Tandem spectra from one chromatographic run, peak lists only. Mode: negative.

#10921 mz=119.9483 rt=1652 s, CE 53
<m_z>57.0307 61.0128 61.9883 107.9942</m_z>
<RelativeIntensity>98 102 1000 97</RelativeIntensity>

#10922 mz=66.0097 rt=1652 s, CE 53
<m_z>52.0818 52.7156 66.0097</m_z>
<RelativeIntensity>42 45 1000</RelativeIntensity>

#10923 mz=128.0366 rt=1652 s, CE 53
<m_z>60.5560 85.7939 98.7633 128.0372</m_z>
<RelativeIntensity>822 638 726 1000</RelativeIntensity>

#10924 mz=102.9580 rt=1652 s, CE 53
<m_z>57.0342 59.0139 73.0297 73.8889 94.0146</m_z>
<RelativeIntensity>730 760 1000 921 766</RelativeIntensity>

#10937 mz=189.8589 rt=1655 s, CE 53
<m_z>61.9883 63.8977 74.9844 143.8665 161.8769 172.0153 189.8594</m_z>
<RelativeIntensity>931 63 56 1000 797 70 109</RelativeIntensity>

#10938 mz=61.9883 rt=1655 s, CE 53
<m_z>61.9883</m_z>
<RelativeIntensity>1000</RelativeIntensity>

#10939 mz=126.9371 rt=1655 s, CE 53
<m_z>54.2666 60.5229 65.7524 70.3655 78.6047 82.7658 82.9468 98.1770 105.7180 124.6369</m_z>
<RelativeIntensity>301 299 296 306 308 299 1000 366 331 325</RelativeIntensity>

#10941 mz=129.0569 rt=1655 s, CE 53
<m_z>51.7128 53.4734 57.2182 64.5454 65.9779 79.2960 84.9435 86.5511</m_z>
<RelativeIntensity>772 633 759 669 675 650 1000 700</RelativeIntensity>

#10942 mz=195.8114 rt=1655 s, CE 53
<m_z>59.7845 78.0628 78.7875 160.8434 195.8122</m_z>
<RelativeIntensity>123 137 143 1000 263</RelativeIntensity>

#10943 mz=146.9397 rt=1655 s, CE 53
<m_z>61.9883 82.0337 89.0251 114.8911 129.1398</m_z>
<RelativeIntensity>1000 37 50 45 49</RelativeIntensity>

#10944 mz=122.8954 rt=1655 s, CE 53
<m_z>57.6960 64.2915 81.6883 86.8804 106.2602</m_z>
<RelativeIntensity>982 954 987 936 1000</RelativeIntensity>

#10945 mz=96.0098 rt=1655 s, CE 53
<m_z>52.5636 59.5091 59.6808 68.0143 70.0386</m_z>
<RelativeIntensity>255 318 294 1000 287</RelativeIntensity>

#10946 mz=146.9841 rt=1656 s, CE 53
<m_z>59.3453 61.9883 76.4782 103.4328 129.1290</m_z>
<RelativeIntensity>32 1000 33 39 36</RelativeIntensity>

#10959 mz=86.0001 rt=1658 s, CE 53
<m_z>54.1168 56.3265 60.2474 62.5941 86.0002</m_z>
<RelativeIntensity>147 149 136 145 1000</RelativeIntensity>

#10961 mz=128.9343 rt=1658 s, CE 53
<m_z>52.0368 80.2899 84.9435 92.1214</m_z>
<RelativeIntensity>529 592 1000 627</RelativeIntensity>

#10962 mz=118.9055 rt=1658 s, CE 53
<m_z>59.1525 71.8827 84.8377 87.3624 87.5103 91.9741</m_z>
<RelativeIntensity>420 438 472 461 551 1000</RelativeIntensity>

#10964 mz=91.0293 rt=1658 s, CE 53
<m_z>60.2801 70.7304 73.0818</m_z>
<RelativeIntensity>877 831 1000</RelativeIntensity>

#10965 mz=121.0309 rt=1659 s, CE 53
<m_z>58.9861 83.0754 91.9792 94.0155 121.0307</m_z>
<RelativeIntensity>329 337 295 349 1000</RelativeIntensity>

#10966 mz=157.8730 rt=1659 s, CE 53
<m_z>57.9754 91.9742 152.0438 157.8724</m_z>
<RelativeIntensity>1000 295 276 316</RelativeIntensity>

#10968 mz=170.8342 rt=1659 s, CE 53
<m_z>60.0814 65.0202 67.0467 122.9702</m_z>
<RelativeIntensity>746 948 808 1000</RelativeIntensity>

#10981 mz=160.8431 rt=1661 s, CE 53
<m_z>58.8093 60.0644 67.7952 84.9322 121.8281 160.8433</m_z>
<RelativeIntensity>52 47 45 48 55 1000</RelativeIntensity>

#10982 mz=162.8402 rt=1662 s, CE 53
<m_z>51.8565 70.3674 72.9936 97.3927 130.7948 158.1248 160.5155 162.8403</m_z>
<RelativeIntensity>22 23 26 31 29 28 32 1000</RelativeIntensity>

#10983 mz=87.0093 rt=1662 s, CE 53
<m_z>51.2362 85.4153 87.0093</m_z>
<RelativeIntensity>424 451 1000</RelativeIntensity>

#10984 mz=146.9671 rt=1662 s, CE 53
<m_z>51.8995 51.9885 61.9882 64.0560 68.0060 82.0135 87.9259 89.0254 119.9735</m_z>
<RelativeIntensity>45 35 1000 58 48 49 50 63 50</RelativeIntensity>

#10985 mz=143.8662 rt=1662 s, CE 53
<m_z>58.4906 75.6859 93.7042 143.8662</m_z>
<RelativeIntensity>636 800 819 1000</RelativeIntensity>

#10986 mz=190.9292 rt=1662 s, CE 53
<m_z>52.4282 72.9862 102.9498 123.2798</m_z>
<RelativeIntensity>534 547 1000 520</RelativeIntensity>

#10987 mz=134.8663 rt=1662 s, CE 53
<m_z>58.1102 59.0187 61.6206 72.3990 74.7784 88.3001 92.3848 119.0914 134.8668</m_z>
<RelativeIntensity>147 183 144 150 150 161 167 168 1000</RelativeIntensity>

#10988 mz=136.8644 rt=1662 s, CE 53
<m_z>51.5554 59.5524 60.5064 74.4018 75.6234 88.0212 93.0352 105.6500 111.2857 115.6402 136.8645</m_z>
<RelativeIntensity>268 271 271 271 267 317 1000 352 305 346 725</RelativeIntensity>

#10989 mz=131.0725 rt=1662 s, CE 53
<m_z>54.8436 60.0012 91.9745</m_z>
<RelativeIntensity>579 644 1000</RelativeIntensity>

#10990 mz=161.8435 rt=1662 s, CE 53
<m_z>58.0167 59.0064 89.8725 143.8666</m_z>
<RelativeIntensity>470 389 459 1000</RelativeIntensity>

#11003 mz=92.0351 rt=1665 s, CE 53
<m_z>54.9095 59.8138 81.1742 86.6631 92.0353</m_z>
<RelativeIntensity>55 54 65 89 1000</RelativeIntensity>

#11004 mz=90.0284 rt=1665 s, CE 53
<m_z>64.4874 68.9807 82.8350 90.0284</m_z>
<RelativeIntensity>116 91 112 1000</RelativeIntensity>

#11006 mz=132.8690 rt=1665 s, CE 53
<m_z>56.1448 63.1868 74.7575 77.1704 91.7671 91.9769 104.6023 129.4346 132.8691</m_z>
<RelativeIntensity>102 98 108 108 107 145 111 156 1000</RelativeIntensity>

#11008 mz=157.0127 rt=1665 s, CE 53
<m_z>61.8788 69.5936 69.6009 70.9560 82.1375 86.2502 89.0251</m_z>
<RelativeIntensity>483 562 498 426 567 532 1000</RelativeIntensity>

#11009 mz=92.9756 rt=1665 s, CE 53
<m_z>65.0144 65.9982 80.0119</m_z>
<RelativeIntensity>1000 441 385</RelativeIntensity>

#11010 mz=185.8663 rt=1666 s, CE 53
<m_z>61.0829 61.9882 86.0317 139.8738 144.0529 146.8097 157.8842</m_z>
<RelativeIntensity>506 1000 477 784 472 600 602</RelativeIntensity>

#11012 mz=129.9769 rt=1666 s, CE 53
<m_z>53.4267 53.5450 61.9883 71.4175 100.6031 116.0362</m_z>
<RelativeIntensity>674 753 1000 851 788 872</RelativeIntensity>

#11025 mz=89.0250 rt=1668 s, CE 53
<m_z>71.0138 87.0092 89.0251</m_z>
<RelativeIntensity>25 17 1000</RelativeIntensity>

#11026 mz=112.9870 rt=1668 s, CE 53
<m_z>68.9957 71.4697 91.9746 106.7400 112.9872</m_z>
<RelativeIntensity>1000 40 50 35 57</RelativeIntensity>

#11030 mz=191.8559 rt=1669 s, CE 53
<m_z>61.9882 66.9361 109.9426 109.9733 145.8640 163.8740</m_z>
<RelativeIntensity>1000 250 231 243 379 433</RelativeIntensity>

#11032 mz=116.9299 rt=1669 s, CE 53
<m_z>55.7519 56.5411 70.5579 73.0296 99.9268 116.9299</m_z>
<RelativeIntensity>129 167 150 174 1000 622</RelativeIntensity>

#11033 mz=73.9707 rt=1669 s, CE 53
<m_z>60.6321 61.5474</m_z>
<RelativeIntensity>995 1000</RelativeIntensity>

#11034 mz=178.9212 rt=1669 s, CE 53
<m_z>54.2238 56.6070 57.9754 91.9774 101.6927 120.8293</m_z>
<RelativeIntensity>397 466 1000 473 622 552</RelativeIntensity>

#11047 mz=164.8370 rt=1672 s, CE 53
<m_z>59.6825 63.0449 118.4090 164.8367</m_z>
<RelativeIntensity>162 185 175 1000</RelativeIntensity>

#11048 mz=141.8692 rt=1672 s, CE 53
<m_z>57.5249 110.8172 141.8690</m_z>
<RelativeIntensity>358 323 1000</RelativeIntensity>

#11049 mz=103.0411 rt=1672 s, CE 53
<m_z>54.9979 57.0344 77.2326 77.7583</m_z>
<RelativeIntensity>716 902 1000 826</RelativeIntensity>

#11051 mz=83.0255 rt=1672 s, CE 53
<m_z>53.1856 54.1000 57.9746 60.5685 62.7290 68.2165 75.6665 79.9705 80.3450 83.0255</m_z>
<RelativeIntensity>280 278 302 338 301 302 324 324 306 1000</RelativeIntensity>

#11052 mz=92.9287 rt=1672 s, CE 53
<m_z>60.9499 65.0146 92.9290</m_z>
<RelativeIntensity>474 1000 710</RelativeIntensity>

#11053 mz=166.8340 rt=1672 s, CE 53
<m_z>58.0594 58.0749 67.0918 161.9986</m_z>
<RelativeIntensity>812 709 865 1000</RelativeIntensity>

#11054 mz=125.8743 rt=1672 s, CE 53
<m_z>74.1022 108.9039 111.4754 113.2850</m_z>
<RelativeIntensity>997 947 1000 947</RelativeIntensity>

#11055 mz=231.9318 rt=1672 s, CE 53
<m_z>54.9178 69.2899 69.7379 70.5459 77.2451 98.1371 99.9266</m_z>
<RelativeIntensity>812 754 719 817 775 751 1000</RelativeIntensity>

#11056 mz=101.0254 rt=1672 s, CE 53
<m_z>50.6698 77.2417 82.2958 85.2602 98.9758</m_z>
<RelativeIntensity>672 1000 789 856 945</RelativeIntensity>

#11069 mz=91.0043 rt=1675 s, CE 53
<m_z>50.7660 57.5254 57.9157 58.2844 68.1947 71.7154 72.8708 88.0391</m_z>
<RelativeIntensity>880 960 787 801 914 1000 906 946</RelativeIntensity>

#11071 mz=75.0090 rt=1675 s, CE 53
<m_z>55.3470 61.9264 75.0090</m_z>
<RelativeIntensity>101 108 1000</RelativeIntensity>

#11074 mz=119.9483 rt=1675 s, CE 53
<m_z>52.2883 52.4203 52.9560 61.9883 63.0770 67.4119</m_z>
<RelativeIntensity>95 85 82 1000 93 96</RelativeIntensity>

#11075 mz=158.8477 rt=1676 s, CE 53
<m_z>61.2321 61.2847 63.9274 87.2049 158.8476</m_z>
<RelativeIntensity>767 700 738 905 1000</RelativeIntensity>

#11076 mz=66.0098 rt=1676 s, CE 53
<m_z>50.3001 51.9087 66.0098</m_z>
<RelativeIntensity>46 48 1000</RelativeIntensity>

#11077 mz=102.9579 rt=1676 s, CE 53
<m_z>59.0138 76.3658 88.1334 93.0394 97.2430</m_z>
<RelativeIntensity>778 920 775 882 1000</RelativeIntensity>

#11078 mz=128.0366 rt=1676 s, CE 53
<m_z>54.8575 61.0132 78.8928 83.6812 83.7354</m_z>
<RelativeIntensity>783 827 1000 921 991</RelativeIntensity>

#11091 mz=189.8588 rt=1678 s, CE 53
<m_z>51.9619 53.0026 56.0575 61.9883 143.8663 161.8769</m_z>
<RelativeIntensity>47 48 46 1000 487 292</RelativeIntensity>

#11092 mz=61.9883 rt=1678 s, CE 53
<m_z>61.9883</m_z>
<RelativeIntensity>1000</RelativeIntensity>

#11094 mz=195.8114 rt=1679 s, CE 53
<m_z>59.0038 68.0540 160.8432 195.8113</m_z>
<RelativeIntensity>72 89 1000 253</RelativeIntensity>

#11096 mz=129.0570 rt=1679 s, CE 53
<m_z>50.9254 51.1651 58.4537 59.1685 62.2666 67.0884 74.5039</m_z>
<RelativeIntensity>848 844 833 867 881 964 1000</RelativeIntensity>

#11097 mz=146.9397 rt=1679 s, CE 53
<m_z>51.0207 61.9883 72.1139 84.3441 89.0252 142.5742</m_z>
<RelativeIntensity>29 1000 36 34 57 36</RelativeIntensity>

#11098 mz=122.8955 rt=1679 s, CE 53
<m_z>50.3211 52.6449 60.8959 67.5564 82.0484 97.7346</m_z>
<RelativeIntensity>789 856 841 964 1000 980</RelativeIntensity>

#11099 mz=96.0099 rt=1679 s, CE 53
<m_z>50.0033 51.5679 57.5136 66.3128 66.5580 68.0143 73.2024 79.1311 80.3200 91.9754</m_z>
<RelativeIntensity>719 386 388 408 483 1000 400 464 444 485</RelativeIntensity>

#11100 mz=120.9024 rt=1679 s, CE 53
<m_z>53.1856 55.8247 57.7413 60.0414 62.6578 96.1113 98.3286</m_z>
<RelativeIntensity>874 936 875 890 963 1000 921</RelativeIntensity>

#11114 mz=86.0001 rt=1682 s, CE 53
<m_z>57.5840 57.7726 60.3367 86.0002</m_z>
<RelativeIntensity>216 213 203 1000</RelativeIntensity>

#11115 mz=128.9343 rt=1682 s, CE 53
<m_z>51.2401 55.0961 67.7714 84.9437 96.7976 101.5225 114.8845</m_z>
<RelativeIntensity>250 284 262 1000 314 274 293</RelativeIntensity>

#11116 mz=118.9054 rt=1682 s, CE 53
<m_z>71.2802 91.9764</m_z>
<RelativeIntensity>537 1000</RelativeIntensity>

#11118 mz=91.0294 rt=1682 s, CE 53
<m_z>50.7417 68.3734 74.1215 79.2195</m_z>
<RelativeIntensity>694 865 996 1000</RelativeIntensity>

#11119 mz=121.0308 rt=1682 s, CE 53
<m_z>52.5320 67.3287 108.6590 121.0304</m_z>
<RelativeIntensity>390 383 444 1000</RelativeIntensity>

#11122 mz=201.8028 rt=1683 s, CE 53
<m_z>51.0694 51.6758 66.6594 68.2475 77.4155 138.2988 157.9363 201.8023</m_z>
<RelativeIntensity>723 731 975 753 690 860 964 1000</RelativeIntensity>

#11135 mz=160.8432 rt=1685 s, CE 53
<m_z>52.4153 53.4099 54.2097 57.5475 63.5807 100.8440 121.0856 129.0023 137.2695 149.5136 160.8433</m_z>
<RelativeIntensity>30 34 27 28 29 34 33 37 32 39 1000</RelativeIntensity>

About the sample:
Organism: Rattus norvegicus
MS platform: Thermo Q Exactive Orbitrap
Run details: time: 3 weeks treatment; health: control (group housed); material: serum; treatment: vehicle (saline); group: Control
Title: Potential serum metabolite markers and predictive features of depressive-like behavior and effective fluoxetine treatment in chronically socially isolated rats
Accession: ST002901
